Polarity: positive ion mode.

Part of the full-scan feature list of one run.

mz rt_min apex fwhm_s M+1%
711.369 16.14 3.0e1 4 -
284.284 16.14 2.4e1 4 -
182.961 16.15 2.8e1 9 -
730.480 16.15 2.5e1 6 -
177.051 16.16 4.4e1 19 -
451.288 16.16 4.3e1 4 -
316.197 16.16 4.1e1 7 -
435.283 16.17 4.1e1 5 -
633.415 16.17 3.3e1 5 -
383.249 16.18 4.7e1 10 -
381.232 16.18 4.3e1 11 -
392.277 16.18 3.0e1 5 -
445.306 16.18 3.0e1 12 -
570.500 16.19 7.9e1 8 -
617.417 16.19 7.0e1 4 -
599.403 16.19 6.6e1 3 -
584.414 16.19 5.8e1 5 -
391.276 16.19 5.6e1 14 -
585.425 16.19 5.5e1 6 -
583.414 16.19 5.5e1 4 -
615.403 16.19 4.0e1 3 -
282.274 16.19 3.6e1 11 -
672.408 16.19 3.1e1 3 -
243.883 16.19 2.6e1 5 -
601.420 16.19 1.0e2 5 37
583.409 16.19 5.8e1 5 -
567.414 16.19 3.8e1 5 -
690.446 16.19 2.9e1 4 -
182.188 16.19 2.8e1 9 -
419.290 16.20 3.3e1 9 -
106.906 16.21 9.6e1 16 -
631.393 16.21 2.7e1 6 -
781.552 16.22 9.3e1 9 -
695.371 16.22 5.4e1 4 -
188.955 16.22 4.5e1 15 -
674.436 16.22 4.3e1 5 -
754.514 16.23 7.1e1 4 -
414.380 16.23 4.9e1 9 -
694.370 16.23 4.1e1 4 -
142.096 16.23 3.8e1 13 -
229.141 16.23 3.5e1 4 -
417.328 16.23 3.3e1 6 -
335.263 16.24 2.5e1 3 -
754.505 16.24 8.1e1 8 49
712.453 16.24 3.9e1 8 -
426.371 16.24 2.6e1 6 -
412.342 16.25 3.6e1 3 -
969.644 16.25 2.4e1 4 -
663.204 16.27 2.8e1 4 -
920.692 16.27 2.5e1 4 -
1277.557 16.28 2.7e1 2 -
1244.549 16.28 2.4e1 4 -
703.274 16.29 1.0e2 7 -
717.267 16.29 8.7e1 6 -
1218.559 16.29 5.5e1 5 -
1245.552 16.30 9.5e1 5 -
643.278 16.30 8.4e1 7 -
710.284 16.30 7.2e1 5 -
670.273 16.30 7.0e1 5 -
661.259 16.30 6.5e1 4 -
283.140 16.30 5.5e1 5 -
582.232 16.30 4.9e1 3 -
1252.533 16.30 4.2e1 4 60
745.268 16.30 3.8e1 4 -
614.953 16.30 2.8e1 6 -
1295.538 16.30 2.8e1 3 -
319.629 16.30 2.4e1 5 -
767.263 16.30 2.3e1 4 -
659.272 16.30 8.7e1 6 -
1261.556 16.30 8.6e1 5 82
677.253 16.30 8.4e1 6 -
662.291 16.30 8.3e1 5 -
648.308 16.30 7.9e1 3 -
707.281 16.30 7.7e1 3 -
581.235 16.30 7.7e1 6 -
627.268 16.30 6.7e1 5 -
612.418 16.30 6.1e1 6 -
735.281 16.30 5.6e1 6 35
681.296 16.30 5.4e1 4 -
1227.538 16.30 5.4e1 3 -
1280.573 16.30 4.6e1 4 -
744.282 16.30 4.3e1 6 -
751.155 16.30 4.1e1 4 -
303.126 16.30 3.5e1 4 -
742.286 16.30 3.5e1 5 -
320.137 16.30 3.4e1 3 -
506.184 16.30 3.2e1 6 -
746.275 16.30 3.0e1 4 -
749.160 16.30 2.9e1 5 -
534.216 16.30 2.7e1 6 -
598.235 16.30 2.6e1 4 -
747.293 16.30 2.5e1 7 -
522.198 16.30 2.4e1 4 -
1211.568 16.30 2.3e1 6 -
728.289 16.31 8.2e1 5 -
626.278 16.31 7.2e1 4 -
389.126 16.31 6.9e1 5 -
721.263 16.31 6.5e1 4 55
729.278 16.31 6.2e1 6 -
1227.557 16.31 6.0e1 5 -
693.269 16.31 5.7e1 4 -
1279.549 16.31 5.1e1 5 -
713.186 16.31 5.0e1 8 -
704.274 16.31 4.5e1 7 -
1252.519 16.31 4.3e1 5 -
740.288 16.31 3.9e1 6 -
319.635 16.31 3.6e1 4 -
614.235 16.31 3.5e1 6 -
1319.499 16.31 3.4e1 3 -
1243.538 16.31 2.8e1 3 -
328.131 16.31 2.5e1 4 -
257.126 16.32 1.0e2 6 29
702.282 16.32 9.8e1 5 -
680.303 16.32 7.7e1 4 -
699.276 16.32 7.2e1 4 70
389.131 16.32 7.2e1 6 -
1246.557 16.32 6.7e1 5 89
698.305 16.32 5.8e1 6 -
719.269 16.32 5.0e1 7 -
614.442 16.32 4.1e1 4 -
273.122 16.32 3.6e1 5 -
660.261 16.32 3.6e1 7 -
1264.537 16.32 2.6e1 4 -
749.274 16.32 2.4e1 5 -
536.209 16.32 2.3e1 4 -
682.308 16.33 5.2e1 3 -
1321.479 16.33 3.3e1 4 -
615.462 16.33 2.5e1 5 -
508.207 16.34 2.8e1 6 -
699.265 16.35 5.7e1 3 -
588.465 16.35 3.1e1 8 -
557.411 16.35 5.3e1 5 -
650.273 16.35 3.5e1 12 -
567.431 16.36 6.9e1 5 -
876.659 16.36 3.8e1 5 47
747.498 16.36 2.4e1 2 -
567.440 16.37 7.7e1 4 -
832.630 16.37 6.9e1 6 44
865.456 16.37 6.4e1 6 -
934.536 16.37 5.0e1 5 -
929.569 16.37 4.8e1 6 -
954.596 16.37 3.9e1 4 -
729.479 16.37 2.6e1 4 -
335.255 16.38 8.5e1 6 -
541.384 16.38 8.4e1 5 -
501.355 16.38 8.1e1 5 -
307.223 16.38 6.8e1 6 -
461.322 16.38 6.5e1 6 -
738.540 16.38 5.6e1 12 -
781.550 16.38 5.2e1 4 -
383.364 16.38 3.0e1 4 -
170.091 16.38 3.0e1 6 -
229.141 16.38 2.6e1 8 -
112.015 16.38 2.3e1 7 -
905.479 16.39 1.0e2 5 60
860.486 16.39 8.8e1 6 62
820.468 16.39 8.3e1 6 43
788.603 16.39 7.2e1 5 -
188.955 16.39 3.8e1 6 -
894.483 16.39 3.1e1 3 -
882.447 16.39 3.0e1 4 -
881.429 16.39 3.0e1 2 -
922.467 16.39 2.8e1 6 -
820.456 16.40 7.6e1 4 47
899.458 16.40 2.8e1 6 -
939.491 16.40 2.6e1 6 -
674.436 16.40 2.6e1 7 -
412.337 16.40 2.5e1 5 -
789.601 16.41 3.2e1 3 -
102.092 16.41 2.9e1 14 -
744.576 16.42 7.1e1 5 57
755.505 16.42 3.2e1 4 -
412.345 16.42 2.6e1 5 -
353.262 16.44 4.0e1 6 -
754.516 16.44 4.0e1 7 -
591.490 16.45 3.0e1 6 -
638.279 16.45 3.0e1 4 -
337.272 16.45 2.5e1 4 -
149.021 16.46 4.6e1 8 -
177.053 16.46 3.8e1 20 -
637.254 16.46 2.5e1 3 -
188.958 16.46 5.6e1 31 -
142.096 16.46 4.6e1 8 -
190.956 16.46 3.3e1 15 -
282.274 16.46 2.5e1 2 -
700.553 16.47 7.0e1 6 -
440.354 16.47 2.5e1 6 -
809.551 16.47 2.3e1 4 -
146.978 16.49 3.7e1 13 -
656.524 16.50 7.3e1 5 39
932.600 16.50 4.4e1 3 -
656.531 16.51 6.4e1 5 44
579.256 16.51 6.3e1 4 -
105.955 16.51 2.7e1 47 -
103.956 16.52 5.4e1 98 -
338.278 16.52 3.7e1 4 -
171.146 16.52 2.6e1 9 -
612.494 16.53 7.3e1 2 47
181.119 16.53 2.8e1 8 -
381.312 16.54 3.4e1 5 -
762.507 16.55 4.6e1 3 -
188.954 16.55 3.8e1 5 -
367.222 16.55 2.5e1 6 -
583.422 16.56 3.1e1 5 -
182.186 16.57 2.9e1 4 -
435.142 16.57 6.5e1 8 -
170.094 16.57 3.1e1 21 -
885.552 16.57 2.5e1 12 -
445.306 16.58 6.8e1 7 -
568.469 16.58 5.1e1 5 -
437.144 16.59 8.7e1 7 26
524.450 16.59 3.9e1 5 32
485.375 16.61 2.7e1 5 -
102.074 16.62 7.5e1 28 -
171.146 16.63 2.5e1 3 -
609.285 16.64 3.9e1 6 -
885.535 16.64 2.8e1 6 -
932.640 16.64 2.3e1 4 -
750.510 16.65 6.5e1 4 59
571.429 16.65 6.2e1 3 -
413.263 16.65 3.3e1 6 -
167.032 16.66 8.4e1 5 -
572.432 16.66 3.8e1 5 -
146.981 16.66 2.8e1 14 -
716.564 16.68 3.1e1 9 -
700.565 16.68 3.5e1 7 -
129.053 16.69 6.8e1 5 -
111.044 16.69 5.2e1 5 -
259.188 16.70 8.4e1 4 -
484.382 16.70 2.3e1 13 -
147.064 16.71 3.3e1 4 -
171.144 16.72 2.4e1 4 -
144.980 16.74 5.4e1 6 -
182.190 16.76 2.7e1 9 -
354.287 16.76 2.5e1 6 -
144.982 16.78 7.2e1 96 -
142.095 16.79 5.5e1 37 -
279.158 16.79 3.7e1 3 -
177.050 16.81 2.5e1 11 -
146.979 16.83 3.1e1 14 -
190.958 16.84 4.2e1 15 -
182.187 16.84 2.7e1 9 -
102.077 16.85 8.8e1 3 10
279.152 16.85 3.1e1 7 -
739.510 16.88 4.7e1 2 -
345.238 16.88 4.2e1 7 -
759.438 16.88 3.4e1 2 -
743.462 16.90 3.5e1 3 -
102.074 16.90 7.8e1 7 -
124.086 16.91 2.6e1 31 -
612.179 16.92 3.2e1 4 -
610.175 16.93 8.5e1 4 -
721.411 16.93 4.6e1 3 -
743.427 16.94 6.7e1 3 54
645.392 16.94 4.9e1 8 -
190.954 16.94 4.4e1 11 -
759.417 16.94 3.6e1 5 -
188.955 16.94 3.3e1 4 -
704.432 16.94 2.6e1 6 -
714.431 16.95 2.7e1 3 -
810.528 16.95 7.7e1 7 -
748.493 16.95 5.4e1 5 -
821.522 16.95 3.6e1 8 -
781.494 16.95 3.0e1 5 -
809.558 16.95 2.6e1 6 -
778.534 16.96 9.6e1 6 54
848.574 16.96 7.1e1 4 -
337.268 16.96 6.9e1 5 -
857.404 16.96 5.8e1 7 -
479.331 16.96 3.7e1 5 -
847.560 16.97 8.6e1 4 -
747.500 16.97 7.9e1 4 -
826.544 16.97 7.2e1 3 67
834.559 16.97 7.2e1 5 55
233.185 16.97 6.5e1 5 -
515.368 16.97 5.4e1 5 -
475.335 16.97 4.8e1 3 -
849.565 16.97 4.1e1 3 -
757.474 16.97 2.6e1 5 -
583.427 16.98 5.3e1 4 -
595.431 16.98 3.8e1 3 42
305.211 16.98 2.9e1 5 -
469.267 16.98 2.8e1 4 -
927.588 16.98 2.7e1 4 -
215.171 16.98 2.6e1 5 -
826.534 16.99 6.7e1 6 -
815.484 16.99 4.0e1 4 -
543.391 16.99 3.5e1 5 -
768.551 16.99 3.3e1 4 -
686.435 16.99 2.7e1 5 -
463.336 16.99 2.5e1 5 -
626.463 16.99 2.4e1 3 -
1084.835 17.00 1.0e2 4 77
811.530 17.00 4.7e1 7 -
787.451 17.01 6.7e1 4 -
605.364 17.01 6.2e1 8 -
760.434 17.01 7.1e1 6 -
103.958 17.01 4.9e1 5 -
685.430 17.01 4.4e1 3 -
623.369 17.01 3.6e1 3 -
754.461 17.01 3.4e1 4 -
743.432 17.02 7.9e1 4 -
321.311 17.02 7.9e1 5 -
703.416 17.02 7.1e1 10 -
542.389 17.02 6.0e1 5 -
759.400 17.02 6.0e1 4 -
502.355 17.02 5.7e1 7 -
663.385 17.02 5.1e1 5 34
744.423 17.02 4.2e1 5 -
674.407 17.02 3.8e1 6 -
462.318 17.02 3.5e1 6 -
733.450 17.02 2.5e1 5 -
611.182 17.03 6.3e1 6 -
102.072 17.03 5.4e1 4 -
800.477 17.03 5.3e1 4 -
679.348 17.03 3.3e1 4 -
725.369 17.03 2.9e1 4 -
312.324 17.03 2.8e1 6 -
973.527 17.03 2.3e1 5 -
228.191 17.04 7.3e1 5 -
536.158 17.04 7.3e1 4 -
612.183 17.04 5.5e1 6 -
719.378 17.04 3.8e1 6 -
747.472 17.04 2.9e1 3 -
714.441 17.04 2.9e1 4 -
612.177 17.05 5.6e1 4 -
484.380 17.05 2.6e1 7 -
610.181 17.06 9.6e1 4 -
606.283 17.07 7.4e1 9 -
440.354 17.08 2.8e1 17 -
182.187 17.10 3.4e1 13 -
518.301 17.11 5.4e1 5 -
340.344 17.11 2.3e1 3 -
493.242 17.12 3.3e1 5 -
930.556 17.12 2.8e1 6 -
587.458 17.13 4.5e1 4 -
491.243 17.13 3.3e1 6 -
170.094 17.13 2.8e1 36 -
234.963 17.13 2.8e1 10 -
518.297 17.14 5.0e1 5 -
569.413 17.15 7.6e1 8 -
1043.494 17.15 4.8e1 4 50
149.022 17.15 4.1e1 31 -
849.495 17.15 3.8e1 14 39
392.282 17.15 3.4e1 14 -
170.093 17.15 2.6e1 4 -
934.528 17.15 2.6e1 7 -
1046.473 17.15 2.3e1 8 -
445.361 17.16 5.9e1 7 -
267.264 17.16 5.8e1 4 -
489.350 17.16 5.4e1 15 -
429.370 17.16 5.1e1 6 -
105.956 17.16 2.5e1 3 -
615.480 17.17 8.5e1 5 -
419.311 17.17 8.2e1 9 -
888.523 17.17 8.2e1 9 55
929.564 17.17 7.2e1 12 -
765.525 17.17 7.0e1 5 -
570.428 17.17 3.3e1 4 -
530.388 17.17 2.5e1 8 52
982.641 17.17 2.5e1 6 -
1045.484 17.17 4.9e1 11 -
595.472 17.17 4.9e1 9 -
371.312 17.17 3.9e1 10 -
190.955 17.17 3.7e1 3 -
409.372 17.17 3.4e1 4 -
569.418 17.18 7.0e1 17 -
980.628 17.18 3.3e1 12 73
236.962 17.18 3.3e1 11 -
949.494 17.18 2.9e1 10 -
933.519 17.19 4.9e1 12 -
950.504 17.20 2.9e1 7 -
336.255 17.22 4.4e1 10 -
909.455 17.22 2.4e1 14 -
848.494 17.23 7.5e1 18 -
853.439 17.23 4.4e1 7 -
893.484 17.23 3.6e1 3 51
337.267 17.23 3.2e1 4 -
910.481 17.23 3.0e1 10 -
484.375 17.23 2.7e1 6 -
770.570 17.24 4.9e1 7 -
102.090 17.24 3.2e1 5 -
171.144 17.24 2.4e1 14 -
335.257 17.25 9.9e1 5 -
528.402 17.25 2.4e1 3 -
108.906 17.26 9.7e1 40 -
617.509 17.26 5.6e1 5 -
796.583 17.26 5.6e1 7 65
930.567 17.27 2.9e1 11 -
1043.463 17.27 2.5e1 5 -
327.249 17.28 7.7e1 5 -
888.527 17.29 7.1e1 9 -
188.956 17.32 5.0e1 30 -
910.468 17.32 2.4e1 6 -
853.454 17.33 3.2e1 8 -
586.447 17.33 2.3e1 5 -
960.568 17.34 4.3e1 5 -
229.140 17.34 2.7e1 4 -
976.545 17.34 3.5e1 5 54
236.959 17.35 4.2e1 28 -
